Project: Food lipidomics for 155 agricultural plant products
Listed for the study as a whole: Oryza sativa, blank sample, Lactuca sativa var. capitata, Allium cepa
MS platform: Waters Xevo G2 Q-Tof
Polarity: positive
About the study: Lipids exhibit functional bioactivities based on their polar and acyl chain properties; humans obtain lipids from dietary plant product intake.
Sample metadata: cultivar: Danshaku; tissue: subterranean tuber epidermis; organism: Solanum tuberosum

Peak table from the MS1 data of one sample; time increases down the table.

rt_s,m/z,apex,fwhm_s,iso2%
3,149.024,3.4e2,4,-
4,251.181,3.7e2,2,-
4,169.137,3.3e2,2,-
4,170.131,5.6e2,5,-
4,144.977,3.7e2,1,-
5,188.961,5.1e2,2,-
5,391.286,3.0e2,1,-
6,199.171,3.0e2,2,-
6,155.978,2.6e2,1,-
6,155.971,3.6e2,5,-
7,144.984,5.8e2,10,-
8,146.980,3.5e2,2,-
9,190.957,5.6e2,2,-
10,188.957,4.7e2,2,-
10,190.960,6.6e2,6,-
11,155.977,4.6e2,1,-
11,198.152,3.7e2,3,-
12,169.132,2.6e2,3,-
12,147.935,5.3e2,3,-
12,197.002,7.5e2,3,-
12,149.932,7.0e2,3,-
13,170.130,7.2e2,3,-
13,190.958,6.9e2,2,-
13,147.931,6.9e2,7,-
13,182.986,5.7e2,2,-
13,155.978,4.1e2,12,-
14,188.092,9.8e2,9,-
14,868.382,8.1e2,10,-
14,136.078,4.7e2,11,-
16,851.495,7.7e2,7,-
16,145.054,6.3e2,7,-
16,127.040,5.1e2,7,-
16,171.103,3.0e2,10,-
18,205.098,4.4e2,10,-
18,190.956,2.5e2,7,-
20,163.039,4.4e2,8,-
20,659.262,4.1e2,8,-
22,394.311,9.7e2,9,-
22,416.351,4.0e2,8,-
23,163.132,3.7e2,6,-
24,353.231,9.0e2,3,-
24,190.148,3.7e2,3,-
24,161.128,2.9e2,3,-
24,209.155,2.8e2,9,-
24,275.203,6.2e2,8,-
24,215.163,5.7e2,5,-
24,294.212,3.3e2,1,-
25,211.174,4.3e2,2,-
25,307.190,6.0e2,2,-
25,311.225,3.5e2,7,-
25,277.230,2.6e2,3,-
26,291.198,9.5e2,6,-
26,293.212,7.6e2,7,-
26,190.962,4.9e2,3,-
26,215.169,5.2e2,3,-
26,147.933,4.9e2,2,-
26,226.183,4.6e2,4,-
26,197.007,4.9e2,1,-
26,309.203,4.2e2,3,-
26,292.201,3.4e2,2,-
26,188.958,9.2e2,2,-
26,171.150,6.6e2,5,-
26,869.528,3.2e2,1,-
27,170.133,4.6e2,3,-
27,307.194,6.9e2,5,-
27,149.023,4.0e2,2,-
27,129.103,3.1e2,3,-
27,290.186,3.0e2,3,-
27,868.506,2.7e2,2,-
28,149.934,5.6e2,4,-
28,313.239,5.6e2,3,-
28,182.988,3.5e2,6,-
28,308.195,2.9e2,1,-
28,197.001,9.2e2,3,-
28,149.029,3.1e2,2,-
28,213.148,7.5e2,4,-
28,852.501,5.6e2,2,-
28,190.958,5.1e2,3,-
28,199.174,2.5e2,2,-
29,228.197,6.2e2,3,-
29,330.259,2.8e2,2,-
29,279.092,2.6e2,2,-
29,174.124,3.4e2,1,-
29,170.131,4.8e2,5,-
29,171.099,4.6e2,2,-
29,283.180,3.4e2,3,-
29,268.196,2.5e2,5,-
30,311.215,4.3e2,2,-
30,275.205,3.7e2,6,-
30,278.219,3.5e2,2,-
30,255.198,6.4e2,1,-
30,221.157,2.5e2,3,-
30,353.233,8.0e2,2,-
30,149.932,7.0e2,8,-
30,144.982,3.9e2,3,-
31,147.934,7.5e2,8,-
31,213.160,3.8e2,3,-
31,353.227,2.4e2,1,-
32,215.166,5.7e2,1,-
32,313.242,4.3e2,1,-
32,190.960,6.4e2,4,-
32,197.000,6.2e2,3,-
32,264.089,3.2e2,5,-
33,151.114,4.4e2,1,-
33,128.106,3.8e2,1,-
33,293.215,8.0e2,4,-
33,311.226,3.9e2,4,-
33,182.982,3.9e2,2,-
33,307.198,3.6e2,2,-
33,215.153,2.8e2,2,-
33,263.085,9.3e2,2,-
33,289.187,5.6e2,2,-
33,312.126,2.7e2,2,-
34,295.229,9.3e2,2,-
34,170.127,5.2e2,1,-
34,156.113,2.8e2,2,-
34,188.959,6.4e2,6,-
34,158.157,5.0e2,2,-
34,294.219,2.4e2,2,-
34,155.109,8.0e2,4,-
34,207.155,3.0e2,2,-
35,155.975,5.2e2,4,-
35,293.210,8.6e2,5,-
35,249.208,9.0e2,6,-
36,219.149,3.9e2,3,-
36,275.200,4.5e2,1,-
36,199.172,3.0e2,2,-
36,182.982,7.6e2,2,-
36,149.023,3.9e2,4,-
36,173.154,2.6e2,3,-
36,149.934,5.2e2,2,-
36,183.148,2.7e2,1,-
37,312.128,3.3e2,1,-
37,170.130,6.6e2,10,-
37,149.931,5.4e2,3,-
37,188.960,4.2e2,2,-
38,295.226,4.8e2,2,-
39,267.184,4.4e2,2,-
39,197.002,7.9e2,15,-
39,293.211,8.7e2,4,-
39,269.205,5.1e2,3,-
39,155.104,3.9e2,4,-
39,149.024,3.3e2,1,-
40,171.131,2.9e2,1,-
40,226.201,4.3e2,3,-
40,268.196,3.9e2,8,-
41,257.189,2.9e2,2,-
41,291.198,8.8e2,6,-
42,275.200,7.1e2,7,-
42,182.988,4.7e2,4,-
42,295.220,4.2e2,1,-
42,263.078,3.9e2,2,-
42,277.224,2.7e2,2,-
42,275.211,2.8e2,1,-
43,146.982,3.9e2,2,-
43,169.137,2.8e2,4,-
44,295.228,4.1e2,2,-
44,155.107,3.3e2,1,-
45,149.932,7.8e2,11,-
45,190.960,6.4e2,2,-
45,309.208,4.6e2,3,-
45,199.174,3.4e2,3,-
46,144.984,4.7e2,6,-
46,146.985,2.6e2,3,-
46,144.980,6.6e2,1,-
46,128.111,2.7e2,2,-
46,293.205,3.8e2,2,-
46,234.056,3.5e2,2,-
47,391.285,2.8e2,2,-
47,155.975,4.8e2,7,-
47,170.127,4.8e2,2,-
47,167.111,3.2e2,2,-
47,213.152,4.4e2,2,-
48,182.985,6.9e2,1,-
48,295.228,4.7e2,2,-
48,244.267,2.8e2,5,-
49,309.208,3.2e2,2,-
50,269.196,7.4e2,3,-
50,144.986,3.9e2,4,-
50,230.249,4.9e2,4,-
50,171.151,9.2e2,3,-
50,288.289,8.6e2,6,-
50,155.981,2.8e2,2,-
50,330.262,2.7e2,2,-
50,188.967,2.9e2,2,-
51,295.227,6.7e2,4,-
51,190.959,7.9e2,3,-
51,207.157,4.8e2,2,-
52,138.076,3.0e2,2,-
52,171.106,2.8e2,2,-
52,182.983,3.4e2,1,-
53,155.976,3.7e2,4,-
53,169.133,3.7e2,4,-
53,251.185,3.3e2,2,-
53,188.961,4.5e2,3,-
54,288.294,5.6e2,3,-
54,149.928,5.6e2,2,-
54,149.935,6.2e2,3,-
54,199.171,2.7e2,2,-
55,197.008,3.8e2,3,-
56,453.326,4.1e2,3,-
56,188.957,1.0e3,2,-
56,155.111,3.0e2,2,-
56,170.129,5.4e2,5,-
56,293.211,9.1e2,6,-
57,147.933,8.2e2,10,-
57,149.026,2.6e2,3,-
57,149.021,4.6e2,2,-
57,182.984,2.9e2,2,-
57,155.978,5.4e2,5,-
58,294.210,7.4e2,7,-
58,221.115,6.2e2,2,-
58,155.107,3.3e2,2,-
58,144.981,4.3e2,2,-
58,103.953,3.0e2,1,-
59,277.183,3.9e2,2,-
59,170.131,4.8e2,5,-
59,453.330,2.9e2,2,-
59,171.155,2.8e2,1,-
59,149.932,6.5e2,4,-
59,182.989,4.7e2,3,-
60,170.135,3.2e2,1,-
60,203.109,2.5e2,3,-
60,295.235,4.5e2,2,-
60,173.119,4.1e2,2,-
60,207.162,3.3e2,1,-
61,155.974,3.6e2,5,-
61,460.324,3.6e2,3,-
61,197.003,7.5e2,4,-
62,199.171,3.7e2,3,-
62,185.118,3.3e2,2,-
62,149.930,5.6e2,2,-
62,128.109,4.3e2,2,-
62,304.287,2.7e2,1,-
62,188.962,5.0e2,3,-
62,295.226,7.5e2,3,-
63,221.118,9.8e2,6,-
63,275.201,5.5e2,2,-
63,182.988,3.6e2,2,-
63,144.983,3.4e2,3,-
63,391.278,2.8e2,2,-
63,111.091,5.6e2,2,-
63,277.225,5.1e2,2,-
63,277.181,3.6e2,2,-
63,183.141,3.1e2,2,-
63,203.103,2.6e2,4,-
64,146.981,3.5e2,2,-
64,190.959,6.8e2,4,-
64,149.927,4.2e2,3,-
64,149.936,4.1e2,3,-
65,188.958,5.2e2,3,-
65,294.216,5.1e2,3,-
65,171.149,7.9e2,4,-
65,197.002,7.8e2,2,-
65,460.322,5.8e2,3,-
65,227.205,2.5e2,3,-
66,147.933,9.7e2,7,-
66,293.202,4.5e2,2,-
66,155.977,3.9e2,3,-
66,213.189,3.8e2,2,-
66,188.962,9.0e2,2,-
66,295.229,3.1e2,2,-
66,139.114,3.1e2,1,-
66,170.129,6.2e2,5,-
66,219.178,5.9e2,3,-
67,391.287,2.9e2,3,-
67,171.143,6.4e2,2,-
67,275.198,4.3e2,2,-
67,460.331,3.9e2,2,-
67,351.252,5.7e2,2,-
67,294.213,2.8e2,2,-
68,277.216,8.2e2,1,-
68,172.962,2.6e2,2,-
68,171.134,2.6e2,1,-
68,171.150,1.0e3,6,-
68,149.935,8.0e2,2,-
69,297.197,6.3e2,2,-
69,171.153,5.7e2,3,-
70,169.133,3.5e2,2,-
70,219.173,8.2e2,4,-
71,294.219,5.7e2,4,-
71,155.974,3.9e2,8,-
71,182.987,3.8e2,2,-
71,207.157,2.6e2,3,-
72,257.194,4.1e2,1,-
72,315.198,3.8e2,3,-
72,149.023,3.1e2,2,-
72,151.126,2.6e2,1,-
72,209.154,3.1e2,3,-
73,182.984,3.9e2,3,-
73,144.985,3.3e2,4,-
73,257.188,3.0e2,3,-
73,316.319,3.9e2,3,-
73,351.250,3.4e2,1,-
73,297.196,5.6e2,2,-
73,200.203,2.7e2,1,-
74,209.083,3.2e2,1,-
74,167.038,3.0e2,3,-
74,197.001,7.5e2,4,-
74,209.150,3.6e2,2,-
74,146.979,4.1e2,2,-
74,279.146,2.9e2,2,-
75,171.149,7.0e2,1,-
75,188.959,6.8e2,9,-
75,209.157,4.5e2,3,-
75,301.217,3.7e2,1,-
75,169.132,3.2e2,2,-
76,316.288,5.8e2,1,-
76,259.199,2.5e2,2,-
76,294.216,3.8e2,1,-
76,207.157,2.6e2,1,-
77,316.284,9.5e2,4,-
77,199.165,2.5e2,2,-
77,144.983,2.4e2,2,-
78,167.034,4.4e2,4,-
78,150.027,3.6e2,2,-
78,182.989,3.6e2,3,-
78,170.132,4.9e2,3,-
79,280.163,4.0e2,4,-
79,317.290,2.7e2,2,-
79,169.138,2.7e2,3,-
79,211.115,2.7e2,2,-
79,171.149,7.0e2,3,-
79,191.071,5.6e2,4,-
80,251.128,4.5e2,2,-
80,520.330,3.8e2,1,-
80,144.981,2.8e2,2,-
80,316.320,3.6e2,3,-
80,199.168,3.6e2,2,-
80,171.143,4.7e2,2,-
81,197.001,5.3e2,5,-
81,149.933,7.7e2,12,-
81,155.975,3.0e2,2,-
81,144.983,4.5e2,3,-
83,301.217,4.9e2,2,-
83,298.271,2.5e2,2,-
83,171.152,5.3e2,5,-
83,207.163,2.9e2,2,-
83,128.107,3.4e2,3,-
84,291.252,3.9e2,2,-
84,147.930,5.6e2,2,-
84,301.223,4.6e2,1,-
84,316.325,4.3e2,3,-
84,247.229,3.0e2,2,-
85,213.184,2.7e2,2,-
85,171.146,7.8e2,2,-
85,182.987,4.1e2,6,-
85,188.960,8.8e2,5,-
86,519.317,6.2e2,1,-
86,190.961,8.6e2,3,-
86,149.933,6.8e2,7,-
87,316.285,4.2e2,1,-
87,519.330,3.9e2,3,-
87,179.143,5.3e2,4,-
87,146.983,2.5e2,4,-
87,179.147,6.1e2,5,-
87,197.003,6.0e2,3,-
88,155.977,3.4e2,3,-
88,280.236,3.3e2,7,-
90,211.129,3.9e2,7,-
91,354.299,6.1e2,6,-
91,340.281,5.1e2,4,-
91,135.117,4.2e2,5,-
91,171.102,3.7e2,3,-
92,353.268,9.4e2,7,-
92,231.214,6.2e2,4,-
92,333.181,4.2e2,4,-
92,197.001,3.9e2,5,-
93,326.270,3.1e2,8,-
94,149.026,4.1e2,7,-
95,171.152,9.0e2,8,-
95,197.006,5.1e2,4,-
95,268.192,3.9e2,5,-
95,182.989,2.7e2,2,-
95,169.140,2.5e2,2,-
96,301.219,4.0e2,2,-
97,199.171,5.7e2,5,-
98,479.276,3.2e2,3,-
98,479.299,5.9e2,5,-
98,170.130,4.7e2,2,-
99,190.960,6.9e2,3,-
99,255.229,4.4e2,2,-
99,272.261,4.6e2,2,-
99,171.149,6.5e2,3,-
100,213.188,3.6e2,4,-
100,169.133,3.3e2,5,-
101,342.300,7.6e2,3,-
101,280.229,3.0e2,2,-
101,188.956,5.3e2,3,-
101,328.288,3.6e2,2,-
101,169.136,3.0e2,4,-
102,149.024,3.7e2,2,-
102,398.343,4.8e2,3,-
102,272.255,3.4e2,2,-
103,190.958,7.5e2,4,-
103,478.287,6.0e2,3,-
103,188.959,8.6e2,6,-
103,197.006,4.6e2,3,-
104,139.124,2.6e2,5,-
104,326.384,4.4e2,3,-
